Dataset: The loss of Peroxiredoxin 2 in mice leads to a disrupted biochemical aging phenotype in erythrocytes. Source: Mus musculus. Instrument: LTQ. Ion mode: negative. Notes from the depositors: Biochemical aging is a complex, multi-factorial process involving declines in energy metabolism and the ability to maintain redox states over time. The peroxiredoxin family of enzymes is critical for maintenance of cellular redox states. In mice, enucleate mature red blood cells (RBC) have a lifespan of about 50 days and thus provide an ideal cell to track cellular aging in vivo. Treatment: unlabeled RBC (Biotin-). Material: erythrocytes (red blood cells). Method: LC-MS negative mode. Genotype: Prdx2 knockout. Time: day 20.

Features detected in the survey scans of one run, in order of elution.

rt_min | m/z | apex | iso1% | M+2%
0.61 | 748.4 | 7.5e3 | 19 | -
0.61 | 114.4 | 6.2e3 | - | -
0.61 | 424.8 | 4.2e3 | - | -
0.61 | 549.8 | 3.7e3 | 45 | -
0.61 | 562.6 | 3.3e3 | - | -
0.61 | 483.9 | 3.1e3 | - | -
0.61 | 470.6 | 3.0e3 | - | -
0.61 | 812.3 | 2.6e3 | - | -
0.61 | 558.6 | 2.6e3 | - | -
0.61 | 468.8 | 2.0e3 | - | -
0.61 | 631.8 | 1.8e3 | - | -
0.61 | 845.9 | 1.7e3 | - | -
0.61 | 495.7 | 1.5e3 | - | -
0.61 | 296.6 | 1.5e3 | - | -
0.61 | 574.0 | 1.4e3 | - | -
0.61 | 580.1 | 1.4e3 | - | -
0.61 | 632.7 | 1.3e3 | - | -
0.61 | 439.0 | 1.2e3 | - | -
0.61 | 590.3 | 1.2e3 | - | -
0.61 | 666.3 | 1.1e3 | - | -
0.61 | 269.0 | 9.8e3 | - | -
0.61 | 366.8 | 9.4e3 | - | -
0.61 | 392.8 | 5.5e3 | - | -
0.61 | 402.8 | 5.2e3 | - | -
0.61 | 561.9 | 4.4e3 | - | -
0.61 | 500.6 | 3.0e3 | - | -
0.61 | 333.9 | 2.5e3 | - | -
0.61 | 533.7 | 2.4e3 | - | -
0.61 | 404.8 | 1.9e3 | - | -
0.61 | 680.2 | 1.9e3 | - | -
0.61 | 846.5 | 1.6e3 | - | -
0.61 | 502.5 | 1.4e3 | - | -
0.61 | 724.2 | 1.3e3 | - | -
0.61 | 674.5 | 1.3e3 | - | -
0.61 | 842.2 | 1.1e3 | - | -
0.61 | 618.6 | 1.0e3 | - | -
0.62 | 252.5 | 1.0e4 | - | -
0.62 | 701.5 | 6.1e3 | 27 | -
0.62 | 548.9 | 5.3e3 | - | -
0.62 | 714.3 | 4.4e3 | - | -
0.62 | 431.1 | 2.2e3 | - | -
0.62 | 683.7 | 1.7e3 | - | -
0.62 | 210.0 | 1.5e3 | - | -
0.62 | 677.0 | 1.0e3 | - | -
0.63 | 586.0 | 5.7e3 | - | -
0.63 | 452.7 | 3.6e3 | - | -
0.63 | 335.8 | 2.4e3 | - | -
0.63 | 235.2 | 2.3e3 | - | -
0.63 | 345.0 | 1.6e3 | - | -
0.63 | 848.0 | 1.2e3 | - | -
0.63 | 796.0 | 1.0e3 | - | -
0.64 | 243.2 | 9.6e3 | - | -
0.64 | 662.6 | 5.3e3 | 39 | -
0.64 | 391.9 | 5.2e3 | - | -
0.64 | 808.7 | 3.6e3 | - | -
0.64 | 188.3 | 3.4e3 | - | -
0.64 | 174.1 | 3.3e3 | - | -
0.64 | 114.1 | 3.1e3 | - | -
0.64 | 401.1 | 3.1e3 | - | -
0.64 | 637.8 | 2.4e3 | - | -
0.64 | 228.0 | 2.1e3 | - | -
0.64 | 278.3 | 2.1e3 | - | -
0.64 | 298.0 | 2.0e3 | - | -
0.64 | 560.7 | 2.0e3 | - | -
0.64 | 374.1 | 1.2e3 | - | -
0.64 | 753.0 | 1.0e3 | - | -
0.64 | 341.8 | 1.0e4 | - | -
0.64 | 267.1 | 7.5e3 | - | -
0.64 | 442.0 | 4.6e3 | - | -
0.64 | 238.1 | 4.2e3 | - | -
0.64 | 293.9 | 3.9e3 | - | -
0.64 | 840.8 | 2.4e3 | - | -
0.64 | 237.1 | 2.4e3 | - | -
0.64 | 808.1 | 1.6e3 | - | -
0.64 | 395.0 | 1.2e3 | - | -
0.65 | 170.0 | 1.2e4 | - | -
0.65 | 353.0 | 1.1e4 | - | -
0.65 | 379.8 | 8.2e3 | - | -
0.65 | 226.0 | 2.8e3 | - | -
0.66 | 330.1 | 1.3e4 | - | -
0.66 | 301.6 | 1.3e4 | - | -
0.66 | 199.9 | 1.1e4 | - | -
0.66 | 248.8 | 9.1e3 | - | -
0.66 | 148.1 | 8.2e3 | - | -
0.66 | 331.1 | 8.1e3 | - | -
0.66 | 299.6 | 8.0e3 | - | -
0.66 | 622.3 | 4.1e3 | - | -
0.66 | 249.9 | 3.7e3 | - | -
0.66 | 128.2 | 2.9e3 | - | -
0.66 | 131.2 | 1.1e4 | - | -
0.67 | 300.8 | 8.3e3 | - | -
0.68 | 342.7 | 1.4e4 | - | -
0.68 | 644.2 | 1.3e4 | - | -
0.68 | 503.7 | 1.3e4 | - | -
0.68 | 425.6 | 1.3e4 | - | -
0.68 | 446.6 | 1.3e4 | - | -
0.68 | 438.6 | 1.2e4 | - | -
0.68 | 278.7 | 1.1e4 | - | -
0.68 | 384.0 | 1.1e4 | - | -
0.68 | 600.5 | 1.1e4 | - | -
0.68 | 210.9 | 9.8e3 | - | -
0.68 | 864.7 | 9.3e3 | - | -
0.68 | 625.9 | 7.8e3 | - | -
0.68 | 761.4 | 6.5e3 | - | -
0.68 | 274.8 | 6.1e3 | - | -
0.68 | 665.4 | 1.4e4 | - | -
0.68 | 639.4 | 1.4e4 | - | -
0.68 | 689.3 | 1.4e4 | - | -
0.68 | 541.9 | 1.4e4 | - | -
0.68 | 457.7 | 1.3e4 | - | -
0.68 | 780.5 | 1.3e4 | - | -
0.68 | 520.6 | 1.3e4 | - | -
0.68 | 430.6 | 1.3e4 | - | -
0.68 | 641.6 | 1.3e4 | - | -
0.68 | 713.5 | 1.3e4 | - | -
0.68 | 632.5 | 1.3e4 | - | -
0.68 | 604.5 | 1.3e4 | - | -
0.68 | 636.5 | 1.2e4 | - | -
0.68 | 728.1 | 1.2e4 | - | -
0.68 | 729.6 | 1.2e4 | - | -
0.68 | 704.2 | 1.2e4 | - | -
0.68 | 768.5 | 1.2e4 | - | -
0.68 | 525.4 | 1.2e4 | - | -
0.68 | 408.8 | 1.1e4 | - | -
0.68 | 147.1 | 1.1e4 | - | -
0.68 | 577.7 | 1.1e4 | - | -
0.68 | 597.5 | 1.0e4 | - | -
0.68 | 813.2 | 1.0e4 | - | -
0.68 | 711.2 | 9.9e3 | - | -
0.68 | 766.9 | 9.6e3 | - | -
0.68 | 336.3 | 9.2e3 | - | -
0.68 | 104.3 | 8.8e3 | - | -
0.68 | 497.1 | 8.7e3 | - | -
0.68 | 570.1 | 8.6e3 | - | -
0.68 | 378.8 | 8.5e3 | - | -
0.68 | 834.1 | 7.6e3 | - | -
0.69 | 669.5 | 1.4e4 | - | -
0.69 | 753.4 | 1.4e4 | 64 | -
0.69 | 388.1 | 1.4e4 | - | -
0.69 | 312.7 | 1.4e4 | - | -
0.69 | 658.5 | 1.3e4 | - | -
0.69 | 564.5 | 1.3e4 | - | -
0.69 | 615.4 | 1.3e4 | - | -
0.69 | 704.9 | 1.3e4 | - | -
0.69 | 749.9 | 1.2e4 | - | -
0.69 | 640.7 | 1.2e4 | - | -
0.69 | 631.4 | 1.2e4 | - | -
0.69 | 630.2 | 1.2e4 | - | -
0.69 | 686.5 | 1.2e4 | - | -
0.69 | 705.8 | 1.2e4 | - | -
0.69 | 700.5 | 1.1e4 | - | -
0.69 | 321.0 | 1.1e4 | - | -
0.69 | 685.7 | 1.0e4 | - | -
0.69 | 776.0 | 9.0e3 | - | -
0.69 | 798.8 | 8.4e3 | - | -
0.69 | 324.9 | 8.4e3 | - | -
0.69 | 746.2 | 8.0e3 | - | -
0.69 | 849.0 | 7.7e3 | - | -
0.70 | 559.3 | 1.4e4 | - | -
0.70 | 568.7 | 1.4e4 | - | -
0.70 | 547.6 | 1.4e4 | - | -
0.70 | 323.0 | 1.3e4 | - | -
0.70 | 583.6 | 1.3e4 | - | -
0.70 | 659.7 | 1.3e4 | - | -
0.70 | 840.4 | 1.3e4 | - | -
0.70 | 731.4 | 1.3e4 | - | -
0.70 | 854.5 | 1.3e4 | - | -
0.70 | 571.7 | 1.3e4 | - | -
0.70 | 639.9 | 1.3e4 | - | -
0.70 | 600.9 | 1.2e4 | - | -
0.70 | 791.3 | 1.2e4 | - | -
0.70 | 807.2 | 1.1e4 | - | -
0.70 | 414.0 | 1.1e4 | - | -
0.70 | 558.2 | 1.1e4 | - | -
0.70 | 866.0 | 1.1e4 | - | -
0.70 | 175.1 | 1.0e4 | - | -
0.70 | 538.2 | 1.0e4 | - | -
0.70 | 499.3 | 1.0e4 | - | -
0.70 | 536.3 | 9.7e3 | - | -
0.70 | 899.8 | 9.6e3 | - | -
0.70 | 814.5 | 9.5e3 | - | -
0.70 | 622.2 | 9.1e3 | - | -
0.70 | 770.2 | 9.0e3 | - | -
0.70 | 775.1 | 8.9e3 | - | -
0.70 | 893.6 | 8.9e3 | - | -
0.70 | 818.4 | 8.8e3 | - | -
0.70 | 136.1 | 8.6e3 | - | -
0.70 | 624.4 | 8.5e3 | - | -
0.70 | 242.8 | 7.4e3 | - | -
0.71 | 801.9 | 1.4e4 | - | -
0.71 | 759.7 | 1.4e4 | - | -
0.71 | 758.4 | 1.4e4 | - | -
0.71 | 563.2 | 1.3e4 | - | -
0.71 | 716.5 | 1.3e4 | - | -
0.71 | 761.9 | 1.3e4 | - | -
0.71 | 597.1 | 1.3e4 | - | -
0.71 | 751.4 | 1.2e4 | - | -
0.71 | 437.7 | 1.2e4 | - | -
0.71 | 924.7 | 1.2e4 | - | -
0.71 | 433.9 | 1.2e4 | - | -
0.71 | 329.7 | 1.1e4 | - | -
0.71 | 826.0 | 1.1e4 | - | -
0.71 | 722.2 | 1.1e4 | - | -
0.71 | 740.6 | 9.9e3 | - | -
0.71 | 309.9 | 9.8e3 | - | -
0.71 | 668.3 | 9.5e3 | - | -
0.71 | 247.8 | 9.3e3 | - | -
0.71 | 663.2 | 8.4e3 | - | -
0.71 | 283.9 | 8.3e3 | - | -
0.71 | 397.2 | 6.6e3 | - | -
0.71 | 875.9 | 6.3e3 | - | -
0.71 | 241.1 | 6.2e3 | - | -
0.71 | 677.1 | 1.3e4 | - | -
0.71 | 555.7 | 1.3e4 | - | -
0.71 | 225.1 | 1.2e4 | - | -
0.71 | 614.8 | 1.2e4 | - | -
0.71 | 664.8 | 1.2e4 | - | -
0.71 | 782.8 | 1.2e4 | - | -
0.71 | 730.7 | 1.2e4 | - | -
0.71 | 694.7 | 1.2e4 | - | -
0.71 | 824.3 | 1.1e4 | - | -
0.71 | 696.8 | 1.1e4 | - | -
0.71 | 174.2 | 1.1e4 | - | -
0.71 | 773.1 | 1.1e4 | - | -
0.71 | 911.5 | 1.1e4 | - | -
0.71 | 766.2 | 1.0e4 | - | -
0.71 | 886.5 | 9.8e3 | - | -
0.71 | 254.3 | 9.5e3 | - | -
0.71 | 602.9 | 9.0e3 | - | -
0.71 | 599.9 | 8.7e3 | - | -
0.71 | 719.6 | 8.7e3 | - | -
0.71 | 913.8 | 7.9e3 | - | -
0.71 | 208.1 | 7.2e3 | - | -
0.71 | 879.9 | 6.7e3 | - | -
0.72 | 693.8 | 1.3e4 | - | -
0.72 | 672.7 | 1.3e4 | - | -
0.72 | 838.1 | 1.3e4 | - | -
0.72 | 593.5 | 1.3e4 | - | -
0.72 | 771.7 | 1.3e4 | - | -
0.72 | 404.2 | 1.2e4 | - | -
0.72 | 534.0 | 1.2e4 | - | -
0.72 | 803.8 | 1.2e4 | - | -
0.72 | 495.8 | 1.2e4 | - | -
0.72 | 769.1 | 1.2e4 | - | -
0.72 | 739.0 | 1.1e4 | - | -
0.72 | 724.8 | 1.1e4 | - | -
0.72 | 598.7 | 1.1e4 | - | -
0.72 | 752.5 | 1.1e4 | - | -
0.72 | 630.7 | 1.0e4 | - | -
0.72 | 860.3 | 9.7e3 | - | -
0.72 | 750.6 | 9.4e3 | - | -
0.72 | 816.4 | 9.1e3 | - | -
0.72 | 274.1 | 7.9e3 | - | -
0.73 | 162.1 | 1.4e4 | - | -
0.73 | 671.6 | 1.4e4 | - | -
0.73 | 365.8 | 1.3e4 | - | -
0.73 | 407.1 | 1.3e4 | - | -
0.73 | 298.8 | 9.4e3 | - | -
0.73 | 587.1 | 8.7e3 | - | -
0.73 | 444.3 | 7.6e3 | - | -
0.73 | 536.6 | 7.4e3 | - | -
0.73 | 290.1 | 6.9e3 | - | -
0.74 | 167.2 | 1.2e4 | - | -
0.74 | 108.1 | 1.3e4 | - | -
0.74 | 382.0 | 8.3e3 | - | -
0.74 | 543.7 | 5.5e3 | - | -
0.74 | 300.8 | 4.3e3 | - | -
0.75 | 148.4 | 1.1e4 | - | -
0.75 | 249.2 | 1.1e4 | - | -
0.75 | 109.2 | 9.8e3 | - | -
0.75 | 375.3 | 3.2e3 | - | -
0.75 | 515.8 | 3.1e3 | - | -
0.75 | 589.1 | 2.3e3 | - | -
0.75 | 546.4 | 2.2e3 | - | -
0.75 | 126.1 | 2.0e3 | - | -
0.76 | 443.8 | 7.9e3 | - | -
0.76 | 393.1 | 3.8e3 | - | -
0.76 | 400.0 | 2.6e3 | - | -
0.76 | 379.9 | 2.4e3 | - | -
0.76 | 350.2 | 1.9e3 | - | -
0.76 | 389.8 | 1.4e3 | - | -
0.76 | 359.1 | 1.3e3 | - | -
0.76 | 506.2 | 1.2e3 | - | -
0.76 | 335.8 | 6.0e3 | - | -
0.76 | 220.1 | 5.1e3 | - | -
0.76 | 341.7 | 4.4e3 | - | -
0.76 | 417.7 | 3.4e3 | - | -
0.76 | 293.5 | 3.0e3 | - | -
0.76 | 513.8 | 2.4e3 | - | -
0.77 | 479.7 | 9.7e3 | - | -
0.77 | 651.0 | 9.7e3 | - | -
0.77 | 403.8 | 5.1e3 | - | -
0.77 | 634.9 | 4.8e3 | - | -
0.77 | 141.2 | 4.4e3 | - | -
0.77 | 211.1 | 3.1e3 | - | -
0.77 | 919.6 | 2.9e3 | - | -
0.77 | 333.6 | 2.5e3 | - | -
0.77 | 700.0 | 2.4e3 | - | -
0.77 | 401.1 | 2.1e3 | - | -
0.77 | 502.3 | 2.1e3 | - | -
0.77 | 252.3 | 2.1e3 | - | -
0.77 | 503.0 | 1.4e3 | - | -
0.77 | 507.1 | 1.1e3 | - | -
0.78 | 338.1 | 1.2e4 | 29 | -
0.78 | 176.0 | 4.9e3 | - | -
0.78 | 304.1 | 3.9e3 | - | -
0.78 | 192.0 | 3.1e3 | - | -
0.78 | 336.2 | 2.6e3 | - | -
0.78 | 660.8 | 1.6e3 | - | -
0.78 | 332.2 | 1.2e3 | - | -
0.78 | 378.0 | 1.0e3 | - | -
0.78 | 114.2 | 1.1e4 | - | -
0.78 | 655.2 | 2.0e3 | - | -
0.78 | 715.8 | 1.6e3 | - | -
0.78 | 300.3 | 1.2e3 | - | -
0.79 | 103.2 | 1.3e4 | - | -
0.79 | 435.5 | 5.5e3 | - | -
0.79 | 653.0 | 5.2e3 | 22 | 13
0.79 | 445.1 | 4.6e3 | - | -
0.79 | 501.4 | 4.3e3 | - | -
0.79 | 519.9 | 3.8e3 | - | -
0.79 | 142.2 | 3.5e3 | - | -
0.79 | 236.0 | 1.9e3 | - | -
0.79 | 257.3 | 1.6e3 | - | -
0.79 | 371.1 | 1.2e3 | - | -
0.79 | 440.0 | 1.1e3 | - | -
0.80 | 253.1 | 9.1e3 | - | -
0.80 | 111.3 | 4.6e3 | - | -
0.80 | 384.0 | 3.3e3 | - | -
0.80 | 265.0 | 2.3e3 | - | -
0.80 | 193.3 | 2.1e3 | - | -
0.80 | 242.4 | 1.8e3 | - | -
0.80 | 251.1 | 1.2e3 | - | -
0.81 | 207.1 | 7.3e3 | - | -
0.81 | 468.0 | 3.4e3 | - | -
0.81 | 448.9 | 2.7e3 | - | -
0.81 | 206.2 | 2.5e3 | - | -
0.81 | 473.0 | 1.6e3 | - | -
0.81 | 508.5 | 1.1e3 | - | -
0.81 | 574.9 | 3.5e3 | - | -
0.81 | 140.1 | 3.1e3 | - | -
0.81 | 196.1 | 2.8e3 | - | -
0.81 | 284.5 | 2.2e3 | - | -
0.81 | 325.9 | 1.4e3 | - | -
0.81 | 314.2 | 1.3e3 | - | -
0.82 | 312.0 | 6.7e3 | - | -
0.82 | 264.0 | 3.3e3 | - | -
0.82 | 333.1 | 2.2e3 | - | -
0.82 | 534.9 | 2.2e3 | - | -
0.82 | 411.7 | 1.9e3 | - | -
0.82 | 331.2 | 1.5e3 | - | -
0.83 | 457.1 | 6.0e3 | 28 | 14
0.83 | 273.9 | 4.0e3 | - | -
0.83 | 243.2 | 3.1e3 | - | -
0.83 | 351.2 | 1.7e3 | - | -
0.83 | 414.9 | 1.5e3 | - | -
0.84 | 113.1 | 1.3e4 | - | -
0.84 | 281.3 | 4.4e3 | - | -
0.84 | 265.9 | 1.1e3 | - | -
0.84 | 329.8 | 2.4e3 | - | -
0.84 | 427.3 | 1.1e3 | - | -
0.85 | 333.6 | 1.5e3 | - | -
0.85 | 379.0 | 1.0e3 | - | -
0.86 | 134.4 | 7.7e3 | - | -
0.86 | 156.2 | 2.3e3 | - | -
0.86 | 302.6 | 1.3e3 | - | -
0.87 | 524.2 | 1.1e3 | 49 | -
0.87 | 360.2 | 1.7e3 | - | -
0.88 | 286.2 | 1.5e3 | - | -
0.89 | 330.7 | 1.9e3 | - | -
0.90 | 288.1 | 2.8e3 | - | -
0.90 | 178.1 | 2.7e3 | - | -
0.90 | 246.1 | 1.8e3 | - | -
0.90 | 558.1 | 1.1e3 | - | -
0.90 | 643.1 | 3.9e3 | 39 | 20
0.91 | 316.4 | 1.7e3 | - | -
0.91 | 271.2 | 1.3e3 | - | -
0.91 | 300.2 | 1.0e3 | - | -
0.92 | 116.2 | 5.5e3 | - | -
0.92 | 543.6 | 2.8e3 | - | -
0.92 | 297.3 | 2.1e3 | - | -
0.92 | 220.1 | 1.5e3 | - | -
0.92 | 327.2 | 1.2e3 | - | -
0.93 | 363.2 | 1.2e3 | - | -
0.93 | 543.9 | 2.7e3 | 32 | -
0.93 | 410.0 | 1.2e3 | - | -
0.94 | 347.9 | 1.5e3 | - | -
0.95 | 201.9 | 4.8e3 | - | -
0.95 | 247.9 | 3.8e3 | - | -
0.96 | 263.2 | 7.3e3 | - | -
0.96 | 536.2 | 1.9e3 | 23 | -
0.96 | 233.9 | 1.2e3 | - | -
0.96 | 262.3 | 1.2e3 | - | -
0.97 | 224.1 | 2.7e3 | - | -
0.97 | 235.0 | 1.9e3 | - | -
0.97 | 221.1 | 1.3e3 | - | -
0.98 | 487.0 | 1.5e3 | - | -
0.99 | 316.0 | 1.3e3 | - | -
0.99 | 117.2 | 7.7e3 | - | -
1.00 | 360.2 | 1.8e3 | - | -
